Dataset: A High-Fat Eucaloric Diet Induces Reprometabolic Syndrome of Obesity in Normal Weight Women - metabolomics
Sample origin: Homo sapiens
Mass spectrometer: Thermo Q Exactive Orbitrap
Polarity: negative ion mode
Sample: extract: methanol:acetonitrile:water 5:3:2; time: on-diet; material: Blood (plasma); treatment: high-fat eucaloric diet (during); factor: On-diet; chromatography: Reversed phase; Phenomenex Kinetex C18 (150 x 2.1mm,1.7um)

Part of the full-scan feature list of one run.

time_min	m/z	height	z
0.66	245.028	2.3e4	-
0.67	294.120	1.9e5	-
0.67	162.076	6.7e4	-
0.67	207.051	2.1e4	-
0.67	223.082	2.9e5	-
0.67	141.016	2.0e5	-
0.67	143.915	1.4e5	-
0.67	220.119	8.4e4	-
0.67	283.030	6.7e4	-
0.67	151.025	6.5e4	-
0.67	196.074	5.3e4	-
0.67	152.046	5.2e4	-
0.67	222.098	4.8e4	-
0.67	199.037	4.6e4	-
0.67	205.052	4.3e4	-
0.67	340.162	4.3e4	-
0.67	237.015	3.9e4	-
0.67	111.007	3.3e4	-
0.67	227.104	2.3e4	-
0.67	294.994	1.7e4	-
0.67	154.025	1.5e4	-
0.68	381.978	9.4e4	-
0.68	134.027	9.4e4	-
0.68	116.971	5.0e4	-
0.68	198.954	4.0e4	-
0.68	142.995	3.3e4	-
0.68	144.915	2.0e4	-
0.68	128.971	1.9e4	-
0.68	118.968	1.6e4	-
0.68	126.055	1.6e4	-
0.68	104.017	1.5e4	-
0.69	296.135	2.9e5	-
0.69	184.058	1.4e5	-
0.69	93.033	7.2e4	-
0.69	212.059	6.1e4	-
0.69	156.063	3.9e4	-
0.69	137.023	3.6e4	-
0.69	153.030	2.6e4	-
0.69	165.018	2.1e4	-
0.69	146.081	3.0e5	-
0.69	360.131	1.6e5	-
0.69	212.002	1.5e5	-
0.69	135.030	1.4e5	-
0.69	202.048	1.3e5	-
0.69	289.068	1.1e5	-
0.69	248.054	1.1e5	-
0.69	279.039	8.3e4	-
0.69	160.935	7.4e4	-
0.69	157.086	7.4e4	-
0.69	245.078	4.9e4	-
0.69	238.025	4.8e4	-
0.69	145.086	3.8e4	-
0.69	159.938	2.6e4	-
0.69	160.061	2.4e4	-
0.69	135.044	2.3e4	-
0.69	169.086	2.1e4	-
0.69	211.097	1.5e4	-
0.69	92.974	1.5e4	-
0.69	238.913	1.5e4	-
0.69	140.009	1.5e4	-
0.70	130.943	2.4e5	-
0.70	100.932	2.0e5	-
0.70	171.102	4.6e4	-
0.70	285.002	4.1e4	-
0.70	159.102	3.6e4	-
0.70	131.943	2.9e4	-
0.70	101.932	2.7e4	-
0.70	93.000	2.2e4	-
0.70	80.973	1.6e4	-
0.71	171.048	4.0e4	-
0.72	216.854	2.5e5	-
0.72	115.919	2.4e5	1
0.72	108.995	1.9e5	-
0.72	96.976	9.5e4	-
0.72	217.854	6.2e4	-
0.72	200.858	3.6e4	-
0.72	186.973	3.3e4	-
0.72	316.890	3.1e4	-
0.72	214.859	2.7e4	-
0.72	92.927	2.7e4	-
0.72	138.986	2.7e4	-
0.72	129.066	2.3e4	-
0.72	197.054	1.8e4	-
0.72	115.006	1.6e4	-
0.72	136.990	1.6e4	-
0.72	383.988	1.6e4	-
0.72	154.935	1.5e4	-
0.72	118.950	1.4e4	-
0.72	96.055	1.4e4	-
0.72	136.898	1.4e4	-
0.72	168.910	1.3e4	-
0.72	125.071	1.2e4	-
0.72	126.066	1.1e4	-
0.72	258.921	1.1e4	-
0.72	134.888	1.1e4	-
0.72	144.056	1.0e4	-
0.73	85.039	1.1e5	-
0.73	294.831	9.6e4	1
0.73	240.871	9.2e4	-
0.73	99.005	8.4e4	-
0.73	234.872	5.8e4	-
0.73	148.988	4.8e4	-
0.73	74.960	4.4e4	-
0.73	239.871	3.9e4	-
0.73	236.870	3.4e4	-
0.73	174.886	3.3e4	-
0.73	164.956	2.5e4	-
0.73	196.895	2.2e4	-
0.73	98.955	2.1e4	-
0.73	153.066	1.9e4	-
0.73	368.986	1.8e4	-
0.73	461.965	1.8e4	-
0.73	99.055	1.8e4	-
0.73	144.974	1.7e4	-
0.73	154.927	1.6e4	-
0.73	218.852	1.6e4	-
0.73	212.020	1.5e4	-
0.73	76.957	1.4e4	-
0.73	122.966	1.4e4	-
0.73	163.952	1.3e4	-
0.73	142.061	1.3e4	-
0.73	119.060	1.2e4	-
0.73	351.013	1.2e4	-
0.73	166.957	1.1e4	-
0.73	96.044	1.1e4	-
0.73	354.985	1.1e4	-
0.73	292.837	1.0e4	-
0.73	199.850	1.0e4	-
0.73	176.884	1.0e4	-
0.73	138.970	9.9e3	-
0.73	236.887	8.7e3	-
0.74	196.902	5.2e4	-
0.74	160.976	1.2e4	-
0.74	336.796	9.7e3	-
0.74	184.967	9.2e3	-
0.74	192.911	7.8e4	-
0.74	222.049	1.8e4	-
0.74	337.797	1.6e4	-
0.74	443.921	1.5e4	-
0.74	339.797	1.2e4	-
0.74	161.056	9.8e3	-
0.74	215.067	8.5e3	-
0.75	334.798	1.4e4	-
0.75	176.894	1.2e4	-
0.75	190.888	9.8e3	-
0.76	340.796	2.0e4	-
0.77	238.870	6.0e4	-
0.77	176.043	5.1e4	-
0.77	338.796	1.9e4	-
0.77	98.043	1.6e4	-
0.77	256.866	1.3e4	-
0.77	152.970	1.1e4	-
0.77	187.009	1.0e4	-
0.77	273.891	1.0e4	-
0.77	123.008	1.0e4	-
0.77	132.922	2.9e5	-
0.77	195.905	2.4e5	1
0.77	118.926	2.0e5	-
0.77	174.946	6.2e4	-
0.77	237.871	6.0e4	-
0.77	133.922	3.4e4	-
0.77	146.960	2.0e4	-
0.77	169.908	1.3e4	-
0.77	180.965	1.3e4	-
0.77	342.799	1.1e4	-
0.77	79.956	1.0e4	-
0.78	272.861	1.0e4	-
0.79	174.986	5.5e4	-
0.79	263.104	5.7e4	1
0.79	208.961	2.9e4	-
0.79	210.901	2.2e4	-
0.79	222.976	1.4e4	-
0.79	172.983	1.0e4	-
0.80	173.990	1.1e4	-
0.81	168.077	2.5e5	1
0.81	96.976	9.5e4	-
0.81	198.074	5.2e4	-
0.81	158.978	3.6e4	-
0.81	226.075	2.8e4	-
0.81	165.055	2.6e4	-
0.81	141.055	1.3e4	-
0.81	276.055	1.2e4	-
0.81	236.065	1.1e4	-
0.81	150.961	1.0e4	-
0.82	100.998	1.6e5	-
0.82	99.990	2.1e4	-
0.84	125.054	1.1e4	-
0.85	208.934	2.9e4	-
0.85	167.107	2.6e4	-
0.85	156.998	2.0e4	-
0.85	211.097	1.5e4	-
0.85	144.066	8.7e3	-
0.86	130.956	3.5e4	-
0.86	132.953	1.2e4	-
0.86	93.008	3.5e4	-
0.86	210.931	1.3e4	-
0.87	136.969	1.0e4	-
0.87	346.000	1.0e4	-
0.87	142.995	8.8e3	-
0.88	220.960	2.4e4	-
0.88	161.011	1.3e4	-
0.88	215.914	1.2e4	-
0.88	130.982	1.1e4	-
0.89	134.896	3.1e4	-
0.89	160.938	1.7e4	-
0.89	145.051	1.5e4	-
0.89	233.924	1.3e4	-
0.89	157.051	1.0e4	-
0.92	116.893	1.3e4	-
0.93	172.993	1.4e4	-
0.93	108.027	1.2e4	-
0.94	186.113	6.2e4	-
0.94	146.922	1.8e4	-
0.94	290.894	1.3e4	-
0.94	206.944	1.3e4	-
0.94	190.888	1.1e4	-
0.94	117.931	1.0e4	-
0.94	83.026	1.0e4	-
0.95	110.969	8.6e3	-
0.98	115.002	2.0e4	-
0.98	166.957	8.5e3	-
1.00	207.105	1.0e4	-
1.00	174.055	6.3e4	-
1.00	153.018	4.3e4	-
1.00	130.065	2.9e4	-
1.00	112.014	2.0e4	-
1.00	202.051	2.0e4	-
1.00	157.051	1.3e4	-
1.00	137.054	1.3e4	-
1.00	164.947	1.1e4	-
1.00	207.051	1.1e4	-
1.00	172.964	1.1e4	-
1.00	96.027	8.8e3	-
1.01	255.233	9.4e3	-
1.01	141.091	8.9e3	-
1.02	139.943	1.2e4	-
1.02	199.919	8.6e3	-
1.03	218.963	2.0e5	-
1.03	203.002	1.0e5	-
1.03	156.041	2.4e4	-
1.03	219.963	2.1e4	-
1.03	156.943	2.0e4	-
1.03	124.039	1.9e4	-
1.03	193.073	1.8e4	-
1.03	162.066	1.8e4	-
1.03	180.041	1.8e4	-
1.03	278.931	1.5e4	-
1.03	123.038	1.5e4	-
1.03	167.057	1.4e4	-
1.03	205.073	1.3e4	-
1.03	84.021	1.3e4	-
1.03	136.969	1.3e4	-
1.03	292.892	1.3e4	-
1.03	180.077	1.2e4	-
1.03	159.102	1.2e4	-
1.03	230.916	1.1e4	-
1.03	108.044	1.1e4	-
1.03	153.041	1.1e4	-
1.03	184.072	9.6e3	-
1.03	96.044	8.5e3	-
1.03	154.946	2.1e5	-
1.03	112.003	4.6e4	-
1.03	150.030	4.1e4	-
1.03	135.019	2.8e4	-
1.03	310.903	2.6e4	-
1.03	182.056	2.5e4	-
1.03	128.045	2.5e4	-
1.03	145.051	2.4e4	-
1.03	159.040	2.2e4	-
1.03	234.921	2.0e4	-
1.03	160.051	1.8e4	-
1.03	135.055	1.7e4	-
1.03	191.057	1.7e4	-
1.03	154.025	1.7e4	-
1.03	116.893	1.6e4	-
1.03	149.035	1.6e4	-
1.03	171.040	1.5e4	-
1.03	162.030	1.3e4	-
1.03	121.003	1.3e4	-
1.03	126.038	1.0e4	-
1.03	181.072	9.3e3	-
1.03	169.025	9.2e3	-
1.03	124.003	9.0e3	-
1.04	93.008	4.9e4	-
1.04	125.928	1.3e4	-
1.04	144.056	1.0e4	-
1.04	195.052	9.7e3	-
1.04	137.966	8.7e3	-
1.06	209.068	1.1e4	-
1.06	150.961	1.0e4	-
1.07	76.969	2.1e5	-
1.07	122.035	1.9e5	-
1.07	232.979	4.4e4	-
1.07	124.014	3.6e4	-
1.07	139.014	2.5e4	-
1.07	170.056	2.5e4	-
1.07	109.003	2.4e4	-
1.07	114.030	2.3e4	-
1.07	79.029	2.1e4	-
1.07	93.027	1.9e4	-
1.07	194.057	1.8e4	-
1.07	168.989	1.5e4	-
1.07	83.032	1.4e4	-
1.07	156.004	1.4e4	-
1.07	77.968	1.3e4	-
1.07	189.078	1.3e4	-
1.07	275.881	1.3e4	-
1.07	89.013	1.2e4	-
1.07	159.066	1.2e4	-
1.07	177.041	1.1e4	-
1.07	173.046	1.1e4	-
1.07	166.025	1.1e4	-
1.07	147.920	1.1e4	-
1.07	125.071	1.1e4	-
1.07	177.077	1.0e4	-
1.07	122.966	1.0e4	-
1.07	212.979	1.0e4	-
1.07	116.940	1.0e4	-
1.07	116.936	9.9e3	-
1.08	130.013	2.1e4	-
1.08	142.025	2.0e4	-
1.08	121.051	1.9e4	-
1.08	171.138	1.6e4	-
1.08	81.044	1.5e4	-
1.08	147.067	1.2e4	-
1.08	171.066	1.1e4	-
1.08	187.062	9.6e3	-
1.08	87.027	9.4e3	-
1.09	173.957	1.9e5	-
1.09	243.909	4.8e4	-
1.09	117.066	2.5e4	-
1.09	169.061	2.1e4	-
1.09	94.040	1.6e4	-
1.09	140.034	1.5e4	-
1.09	131.035	1.5e4	-
1.09	207.942	1.3e4	-
1.09	76.003	1.3e4	-
1.09	262.928	1.2e4	-
1.09	196.072	1.0e4	-
1.09	157.920	1.0e4	-
1.09	176.883	8.7e3	-
1.09	236.878	8.5e3	-
1.09	162.934	1.1e4	-
1.12	99.990	2.3e4	-
1.12	147.030	1.3e4	-
1.12	153.030	2.8e4	-
1.12	257.925	1.7e4	-
1.13	174.954	1.3e5	-
1.13	193.926	2.2e4	-
1.13	167.045	1.9e4	-
1.13	274.883	1.8e4	-
1.13	136.936	1.5e4	-
1.13	160.917	1.5e4	-
1.13	132.019	1.2e4	-
1.13	119.060	1.1e4	-
1.13	109.014	1.1e4	-
1.13	186.051	1.0e4	-
1.13	219.851	1.0e4	-
1.13	234.932	9.3e3	-
1.13	171.077	8.5e3	-
1.14	95.979	1.7e5	-
1.14	96.976	1.1e5	-
1.14	96.008	1.0e5	-
1.14	141.985	6.9e4	-
1.14	93.008	4.9e4	-
1.14	142.982	4.5e4	-
1.14	138.066	4.1e4	-
1.14	168.041	2.7e4	-
1.14	137.046	2.7e4	-
1.14	149.936	2.5e4	-
1.14	107.035	2.4e4	-
1.14	92.964	2.1e4	-
1.14	197.903	2.0e4	-
1.14	200.953	1.7e4	-
1.14	151.062	1.7e4	-
1.14	100.925	1.7e4	-
1.14	180.066	1.7e4	-
1.14	142.989	1.7e4	-
1.14	145.024	1.3e4	-
1.14	157.025	1.2e4	-
1.14	113.925	1.1e4	-
1.14	122.966	1.1e4	-
1.14	198.965	1.1e4	-
1.14	92.032	1.1e4	-
1.14	138.018	1.0e4	-
1.14	256.866	9.9e3	-
1.15	99.027	2.0e4	-
1.15	133.051	1.9e4	-
1.15	113.071	1.8e4	-
1.15	123.008	9.6e3	-
1.15	124.003	9.5e3	-
1.15	221.068	9.0e3	-
1.15	166.957	8.5e3	-
1.16	204.063	1.8e4	-
1.17	112.026	8.8e3	-
1.19	110.974	4.6e4	-
1.19	232.059	3.6e4	-
1.19	156.000	3.5e4	-
1.19	134.896	2.4e4	-
1.19	214.072	1.6e4	-
